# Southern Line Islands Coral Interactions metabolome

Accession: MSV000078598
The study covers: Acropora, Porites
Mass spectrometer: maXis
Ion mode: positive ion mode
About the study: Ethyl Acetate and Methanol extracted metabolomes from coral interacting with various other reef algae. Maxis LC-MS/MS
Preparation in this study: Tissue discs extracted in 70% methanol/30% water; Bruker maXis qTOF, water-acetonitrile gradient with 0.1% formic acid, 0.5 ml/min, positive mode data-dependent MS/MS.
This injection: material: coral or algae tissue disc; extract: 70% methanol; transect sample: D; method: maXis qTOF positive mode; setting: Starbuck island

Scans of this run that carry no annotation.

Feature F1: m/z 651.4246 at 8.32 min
m/z,abundance
108.0848,92
123.1190,50
208.2212,58
243.9352,57
272.9453,54
309.0087,53
320.0890,53
335.2182,100
349.1960,93
377.2306,52
404.2039,53
445.1898,54
648.4056,61
649.3987,89

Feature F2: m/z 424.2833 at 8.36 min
m/z,abundance
113.0591,78
123.0432,82
123.0855,81
137.0708,72
154.0656,70
180.1482,69
194.1143,91
222.1160,100
226.9896,70
295.1908,76
299.0544,75
322.2747,84
363.1072,79
383.2491,72

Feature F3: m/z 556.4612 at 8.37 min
m/z,abundance
216.1235,46
236.1553,46
237.1465,62
238.1683,42
251.0894,45
293.0991,45
348.1765,43
351.7137,46
355.0699,45
373.1660,46
499.2615,43
538.4352,100
553.2418,83
554.8616,71

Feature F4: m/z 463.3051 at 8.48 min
m/z,abundance
123.0452,14
149.0966,13
157.0175,15
191.1035,13
250.1487,36
251.1573,16
277.2006,15
297.9828,14
337.2053,14
351.1751,37
461.2884,17
461.3200,47
461.3553,20
463.3016,100

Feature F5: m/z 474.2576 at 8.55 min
m/z,abundance
119.0869,33
221.1743,49
228.0543,49
244.1375,35
289.1477,100
289.2251,34
317.1743,87
318.1819,41
335.1461,79
335.1867,49
349.1548,84
349.6622,48
471.9756,35
474.2544,40

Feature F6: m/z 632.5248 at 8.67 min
m/z,abundance
109.1011,28
169.0903,25
175.1245,28
175.1481,29
323.1516,25
333.1640,25
452.3867,28
463.7564,26
570.3790,25
572.3791,29
573.3271,26
600.4968,66
629.4210,48
632.5248,100

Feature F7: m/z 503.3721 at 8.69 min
m/z,abundance
136.0084,30
145.1015,28
179.0738,34
231.0294,30
273.1395,30
277.1939,29
289.2587,28
314.7275,37
333.2440,35
441.4196,28
443.3450,32
500.3811,33
501.3939,100
503.3706,72

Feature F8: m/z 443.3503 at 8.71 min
m/z,abundance
69.9219,19
115.0811,24
167.0307,25
173.1286,22
179.0233,21
217.0881,23
313.1760,19
329.1620,21
331.1468,23
377.1613,21
387.2079,25
409.2701,19
441.3578,100
443.3495,57

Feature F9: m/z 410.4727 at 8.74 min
m/z,abundance
105.0725,4
111.1166,4
135.1323,5
149.0576,4
157.1048,4
177.0843,4
184.0972,4
186.2165,6
191.1029,5
199.0786,4
213.0452,4
244.0626,4
265.1656,4
410.4691,100

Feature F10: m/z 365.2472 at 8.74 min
m/z,abundance
95.9906,45
97.0995,55
135.1138,49
149.0223,50
173.0629,53
185.0788,47
229.0099,45
256.2623,100
277.1507,52
295.1514,56
302.1095,50
345.1978,44
345.2496,45
363.1653,59

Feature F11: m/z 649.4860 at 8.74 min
m/z,abundance
135.1168,90
159.1159,82
197.1093,56
209.1298,84
211.1459,100
267.2048,86
267.2255,58
286.2335,75
349.2708,89
365.2635,85
646.4271,75
647.2837,65
647.3655,59
647.4116,80

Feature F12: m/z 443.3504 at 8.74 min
m/z,abundance
117.0947,17
133.1085,19
136.0757,17
165.0973,16
179.1430,18
192.0728,18
200.0684,16
221.1212,16
292.7762,19
357.2721,16
399.3628,17
441.3517,67
441.3969,24
443.3484,100

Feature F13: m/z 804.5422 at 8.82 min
m/z,abundance
184.0730,100
185.0762,16
185.1009,10
205.1314,11
219.0695,11
331.1624,10
479.1118,10
549.3394,13
683.4330,10
741.4617,10
801.4622,11
802.4352,11
802.5917,13
804.5416,54

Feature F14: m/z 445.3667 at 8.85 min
m/z,abundance
97.0329,11
117.0970,10
148.1213,10
165.0927,10
187.0446,10
207.1802,10
263.1343,11
287.2449,11
379.2748,10
385.2541,12
387.2745,16
402.3816,9
443.3473,28
445.3641,100

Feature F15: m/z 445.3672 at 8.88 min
m/z,abundance
123.0768,11
147.1119,11
160.0749,10
178.9858,10
195.1552,10
215.2296,10
319.1886,10
326.2143,10
331.2014,10
358.3299,10
375.2267,10
395.3849,10
443.3517,17
445.3656,100

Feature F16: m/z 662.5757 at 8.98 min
m/z,abundance
283.2016,38
469.4287,39
479.3125,38
495.2782,38
512.4775,41
598.5316,59
608.5588,38
630.5373,67
631.5486,44
645.4451,86
659.4353,39
659.5002,48
660.4441,72
662.5683,100

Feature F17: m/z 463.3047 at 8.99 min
m/z,abundance
121.1009,16
141.0578,13
178.1217,10
199.0452,10
319.1501,13
349.3154,10
351.1762,15
401.2956,12
443.3568,12
460.3004,15
461.2774,22
461.3255,16
461.3619,23
463.3028,100

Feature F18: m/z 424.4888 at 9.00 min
m/z,abundance
109.0992,7
137.1330,12
144.1060,8
159.1097,7
160.1306,9
165.0922,8
173.0957,11
175.1142,7
221.1186,8
235.1319,8
236.1616,8
340.3893,8
409.3564,8
424.4898,100

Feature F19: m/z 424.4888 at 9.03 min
m/z,abundance
125.1365,11
141.0892,11
163.1479,12
165.0993,11
193.1578,10
200.2451,9
215.1734,8
245.1949,9
251.1334,12
263.1299,10
284.8804,9
294.3098,8
422.3325,10
424.4860,100

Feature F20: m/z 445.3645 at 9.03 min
m/z,abundance
135.1133,35
167.9956,35
184.0749,32
201.1615,33
206.0577,30
227.0524,30
231.2131,31
243.0864,31
311.1631,33
331.2619,30
349.2132,30
435.8970,33
443.3311,52
445.3622,100

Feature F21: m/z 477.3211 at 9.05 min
m/z,abundance
119.0840,8
123.1141,7
125.0229,10
153.0536,30
165.1068,9
171.0643,9
183.0419,7
218.9148,8
253.0682,10
365.1918,46
366.1913,14
417.2903,14
475.3368,19
477.3166,100

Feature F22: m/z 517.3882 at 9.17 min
m/z,abundance
301.1458,10
305.1715,16
329.2406,10
333.2325,10
339.3425,10
403.3234,11
405.2248,15
455.2780,10
495.8036,10
514.3033,10
515.3534,12
515.4044,41
515.4421,21
517.3830,100

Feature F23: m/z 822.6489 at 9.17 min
m/z,abundance
202.1342,17
216.9263,17
252.1230,19
273.1324,17
307.1810,19
347.2397,20
433.3086,17
474.3923,20
477.3200,23
478.3412,17
487.2299,17
804.6245,100
805.6337,55
806.6323,30

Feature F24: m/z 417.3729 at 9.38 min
m/z,abundance
121.0608,24
124.1262,34
150.8177,29
193.0566,25
221.1691,27
279.1132,28
291.2272,24
293.1245,26
309.2054,25
337.2060,29
360.3344,29
371.2211,25
415.2774,30
417.3694,100

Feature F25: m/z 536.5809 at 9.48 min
m/z,abundance
109.0987,14
147.1158,8
225.0159,7
256.2690,9
282.3058,7
284.2933,19
286.3116,8
313.1588,7
363.1697,7
386.1947,7
492.5493,14
495.2635,10
521.5889,9
536.5792,100

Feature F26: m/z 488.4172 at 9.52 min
m/z,abundance
162.1439,11
165.0869,13
239.1249,12
375.2111,28
378.2437,13
399.3204,13
426.3516,12
430.3887,11
455.3250,11
485.3640,25
485.3992,23
486.3635,32
486.4924,17
488.4120,100

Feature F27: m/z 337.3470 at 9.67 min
m/z,abundance
95.0839,53
97.0621,47
109.1018,100
111.0807,52
122.1028,48
139.1505,52
153.0668,45
170.1503,47
183.1179,55
221.1179,45
224.1262,50
240.2280,53
277.1371,50
335.2558,50

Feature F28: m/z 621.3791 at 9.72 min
m/z,abundance
157.0999,36
195.0637,35
226.9664,33
251.1786,39
261.0784,36
281.0547,32
291.1746,35
353.0450,32
369.2422,70
554.7932,37
563.4103,34
619.3733,57
619.4318,81
621.3732,100

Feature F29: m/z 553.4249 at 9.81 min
m/z,abundance
282.3169,26
319.3146,27
363.3136,28
371.3200,34
422.3727,28
490.4365,28
506.5720,32
526.4728,36
536.4503,60
550.6258,81
551.3611,64
551.3982,31
551.6335,57
553.4267,100

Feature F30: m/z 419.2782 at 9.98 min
m/z,abundance
125.0859,22
132.9870,20
153.0578,21
205.1625,20
224.9350,17
246.0882,18
291.1597,17
335.9859,20
349.2185,18
359.2411,25
380.1863,21
417.2612,20
417.3690,28
419.2743,100

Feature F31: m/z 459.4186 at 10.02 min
m/z,abundance
109.1010,10
132.9867,10
195.0688,11
203.1060,11
208.0085,10
217.1203,15
233.0726,12
241.1946,11
278.1852,11
401.3075,19
457.3286,10
457.3589,22
457.4013,21
459.4163,100

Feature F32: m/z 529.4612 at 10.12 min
m/z,abundance
157.1014,4
158.9628,4
260.1225,4
365.1910,4
385.6794,4
417.3603,4
431.3807,4
441.2899,4
459.3776,4
473.4066,4
485.3538,5
526.3304,4
527.4390,29
529.4562,100

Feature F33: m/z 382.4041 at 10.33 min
m/z,abundance
116.1047,11
137.0977,9
141.1521,13
147.1248,9
152.1018,10
158.1554,100
159.1584,19
165.1700,9
197.0351,9
198.1347,10
213.1658,10
233.1656,11
298.3214,9
382.4060,69

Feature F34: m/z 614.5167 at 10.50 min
m/z,abundance
331.2112,45
362.3400,100
391.3426,46
447.4038,43
527.3981,40
546.4728,42
557.4445,65
582.4828,64
597.5089,59
611.4150,81
611.4982,73
612.4132,43
612.9182,71
614.5134,53

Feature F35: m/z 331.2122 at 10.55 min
m/z,abundance
91.0537,74
123.0767,68
163.1945,79
165.1634,67
176.0709,75
199.0725,70
201.1080,68
227.1396,77
233.1148,70
241.2653,82
273.1543,77
274.1066,68
322.0818,72
329.1897,100

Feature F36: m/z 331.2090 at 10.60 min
m/z,abundance
147.9929,11
199.0592,14
226.1666,17
234.0892,19
240.1761,10
243.1247,11
263.1214,16
275.1202,10
293.7821,10
295.1414,17
303.1936,13
316.2232,11
329.1914,13
331.2101,100

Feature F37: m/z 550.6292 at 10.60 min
m/z,abundance
158.9590,8
254.2794,10
263.1472,8
282.3178,9
321.2406,8
335.1801,9
487.4289,8
495.5745,9
520.5845,7
547.4542,7
547.4930,8
548.3484,8
548.5779,10
550.6270,100

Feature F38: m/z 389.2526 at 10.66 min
m/z,abundance
196.1204,5
203.1025,6
210.1548,6
223.1670,5
233.1569,5
262.1006,5
303.0532,5
321.2173,5
332.2766,5
343.2206,5
351.1458,5
359.2482,5
387.2452,11
389.2502,100

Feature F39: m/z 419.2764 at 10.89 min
m/z,abundance
177.0807,18
205.1526,18
237.1151,36
277.1790,31
288.1342,19
307.1553,17
359.2502,19
362.3682,24
373.3071,18
375.2864,17
417.2437,36
417.2878,45
417.3323,35
419.2732,100

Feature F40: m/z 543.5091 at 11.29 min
m/z,abundance
126.9786,29
193.0815,29
262.1411,32
263.1153,31
269.1677,29
329.2609,30
351.2303,34
389.3027,32
397.3037,30
541.3782,31
541.4211,36
541.4701,30
541.4981,100
543.5106,78

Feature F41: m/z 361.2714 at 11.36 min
m/z,abundance
124.0460,40
155.0755,39
158.9620,100
161.0533,46
165.0486,41
179.0709,41
205.0851,42
245.1176,50
275.2022,45
304.1954,40
305.1264,48
335.2340,50
359.1944,65
359.2571,84

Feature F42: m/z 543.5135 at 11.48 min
m/z,abundance
113.0979,8
195.0614,8
197.0764,8
207.0976,9
304.2731,9
371.2176,8
475.3185,9
479.3083,9
483.3715,10
485.3116,8
502.9047,8
541.2968,9
541.4934,15
543.5093,100

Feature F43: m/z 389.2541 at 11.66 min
m/z,abundance
93.1056,13
179.0663,11
193.0816,11
228.1316,11
275.0974,11
299.1322,13
300.1589,11
319.0973,13
331.1554,12
331.1873,15
331.2172,13
361.3214,11
387.2366,13
389.2529,100

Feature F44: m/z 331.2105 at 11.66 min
m/z,abundance
113.0619,16
123.0841,18
123.1216,16
137.0996,22
153.0085,17
157.9821,18
201.1177,23
205.0845,15
215.1544,22
240.2692,17
263.1252,14
269.1026,16
305.1382,12
331.2067,100

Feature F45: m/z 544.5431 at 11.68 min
m/z,abundance
135.0031,73
158.9618,67
195.0697,69
223.1272,65
226.9516,73
259.0269,87
361.1739,68
390.3601,77
434.2480,65
458.4437,96
459.3834,100
495.5135,67
541.4943,75
542.5623,79

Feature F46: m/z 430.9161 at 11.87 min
m/z,abundance
90.9790,14
124.0820,13
158.9628,100
190.0981,11
226.9532,41
255.1252,11
259.1627,13
264.1854,11
280.0653,10
317.1307,11
331.1628,13
345.2028,10
429.2631,13
429.2768,17

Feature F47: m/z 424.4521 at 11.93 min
m/z,abundance
109.0987,30
136.1077,35
153.9519,27
158.9633,29
172.1699,41
172.1968,28
201.1926,41
215.0655,28
226.9536,32
229.0393,28
240.9208,30
253.1309,36
386.1965,29
424.4481,100

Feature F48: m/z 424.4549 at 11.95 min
m/z,abundance
158.9713,32
172.1658,36
173.1693,32
175.1165,33
207.1713,30
213.0771,29
303.2382,31
323.2266,44
350.7334,32
359.1630,32
365.2313,29
365.2845,35
422.2273,53
424.4510,100

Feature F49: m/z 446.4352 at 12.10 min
m/z,abundance
173.0201,62
178.9893,64
319.1834,65
335.1509,95
359.2224,62
359.2895,69
387.2271,84
389.2408,96
393.2012,61
428.2547,62
431.1883,66
443.3425,87
444.2875,100
446.4336,74

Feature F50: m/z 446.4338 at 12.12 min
m/z,abundance
152.8186,58
163.0756,56
174.9359,72
174.9982,56
178.9900,87
209.1098,55
235.1440,55
275.1763,61
276.1723,55
317.1015,54
387.2079,100
389.1765,54
431.3108,58
443.3630,82

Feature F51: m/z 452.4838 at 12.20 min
m/z,abundance
203.0696,3
228.2328,9
243.2943,3
254.2784,3
256.2630,4
258.2763,3
268.3014,4
296.3311,4
326.3462,3
365.6905,3
385.1682,4
449.2695,3
450.7526,3
452.4806,100

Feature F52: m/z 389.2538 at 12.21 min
m/z,abundance
123.0810,57
124.0878,51
137.1289,51
183.1309,56
188.9847,60
193.0773,100
235.1123,57
251.1302,53
263.1589,56
319.1875,53
341.1912,57
386.2119,52
387.2084,97
387.4372,63

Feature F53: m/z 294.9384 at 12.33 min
m/z,abundance
90.9761,44
137.0628,31
155.1088,36
158.9650,100
183.0682,36
195.1065,31
219.2324,31
226.9540,73
233.1139,34
235.1331,52
244.0860,36
293.1406,55
293.1740,77
293.2011,34

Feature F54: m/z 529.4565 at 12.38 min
m/z,abundance
120.0250,30
149.9950,26
179.0794,34
216.9212,23
332.1991,21
338.1642,42
342.2318,22
347.1094,23
360.2663,25
379.1745,30
526.2906,22
527.3203,26
527.4349,34
529.4562,100

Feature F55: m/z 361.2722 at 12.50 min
m/z,abundance
90.9747,45
123.0393,44
158.9634,100
180.9801,39
220.2189,40
226.9598,37
233.1119,38
235.1311,42
288.2028,46
292.1902,38
301.2239,47
341.2296,37
359.2072,60
361.2686,87

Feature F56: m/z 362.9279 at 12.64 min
m/z,abundance
158.9656,57
181.0858,9
184.9849,10
203.1044,9
226.9548,12
266.1172,10
274.0493,10
289.1279,9
303.2016,9
360.2174,14
361.1349,14
361.2286,47
361.2697,100
361.3231,9

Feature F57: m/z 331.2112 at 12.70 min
m/z,abundance
144.0826,16
149.1459,13
150.1368,16
197.8738,19
204.1041,18
211.8916,14
217.0889,15
217.1534,16
243.0667,13
245.1378,16
273.1802,13
288.1676,14
329.1823,13
331.2087,100

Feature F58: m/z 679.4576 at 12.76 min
m/z,abundance
137.0922,25
158.9600,29
197.1204,27
226.9494,100
229.1273,28
265.1785,29
355.2096,27
377.2692,29
551.3235,34
607.4085,54
663.4523,27
677.3947,33
677.4329,34
679.4556,48

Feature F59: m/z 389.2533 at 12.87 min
m/z,abundance
123.9704,6
139.1127,7
178.9853,6
221.8552,6
233.1057,7
273.1386,6
319.2127,6
329.2167,7
333.1994,7
343.1549,6
347.1856,6
387.1982,9
387.2360,12
389.2499,100

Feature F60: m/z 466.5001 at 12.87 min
m/z,abundance
123.0386,5
174.0746,5
178.0944,5
181.0791,7
214.2179,6
236.0627,5
242.2454,8
316.1972,5
376.2538,5
433.2418,5
433.3288,5
463.3066,13
464.3024,19
466.4955,100

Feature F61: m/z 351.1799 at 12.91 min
m/z,abundance
96.0912,40
123.0361,40
152.0406,52
164.0771,47
187.8794,42
213.0085,45
216.9218,100
237.1114,47
265.1438,50
285.0637,52
291.1661,54
293.1927,45
313.1413,48
349.1779,74

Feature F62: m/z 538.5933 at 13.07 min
m/z,abundance
127.1510,18
133.0900,18
226.9506,18
254.2812,22
256.2639,57
284.2950,43
286.2958,29
321.1365,17
473.3912,17
508.5416,21
520.5888,29
536.3471,19
536.6107,75
538.5933,100

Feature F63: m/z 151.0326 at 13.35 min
m/z,abundance
116.0632,29
116.1125,16
118.9024,33
121.0671,38
124.0084,25
132.9616,26
133.0764,100
134.9427,28
135.1056,37

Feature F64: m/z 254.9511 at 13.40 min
m/z,abundance
98.9757,41
116.9354,57
119.0694,41
121.9381,49
124.0838,55
133.0764,48
135.0838,54
158.9274,51
165.9091,100
167.9204,49
172.9949,53
201.9195,61
213.9090,49
215.0020,44

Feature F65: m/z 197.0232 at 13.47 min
m/z,abundance
87.9379,59
110.9657,39
116.9776,34
120.9551,83
122.9492,34
126.9561,43
138.9529,36
156.9617,74
156.9801,48
156.9837,43
158.9690,36
162.9106,45
174.9758,100
187.0011,35

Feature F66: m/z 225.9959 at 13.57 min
m/z,abundance
98.9603,50
101.9507,82
104.9575,57
105.9370,43
106.0558,59
113.9603,42
116.9737,63
120.9529,79
126.9740,56
138.9631,100
156.9725,42
158.9884,43
164.9740,53
209.8724,44

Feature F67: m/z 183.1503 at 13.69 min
m/z,abundance
98.9596,31
116.9718,36
120.9519,34
124.0082,31
126.9651,100
131.9489,32
138.9539,45
141.9513,37
142.9633,43
156.9723,45
157.0222,36
165.9959,33
172.9055,38
177.8052,30

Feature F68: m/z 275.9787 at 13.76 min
m/z,abundance
113.9626,33
134.9406,71
165.9036,34
180.9240,44
181.9132,28
183.9537,28
185.9297,29
198.9291,68
203.9436,34
212.9432,42
216.9390,42
222.1153,34
234.9534,100
243.9161,28

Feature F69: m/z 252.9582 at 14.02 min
m/z,abundance
150.9346,46
177.9143,35
180.9162,33
183.9081,65
184.9650,45
185.9270,48
193.9337,41
198.9287,90
201.9166,35
216.9430,46
217.9373,55
234.9484,100
236.9476,46
248.9123,46
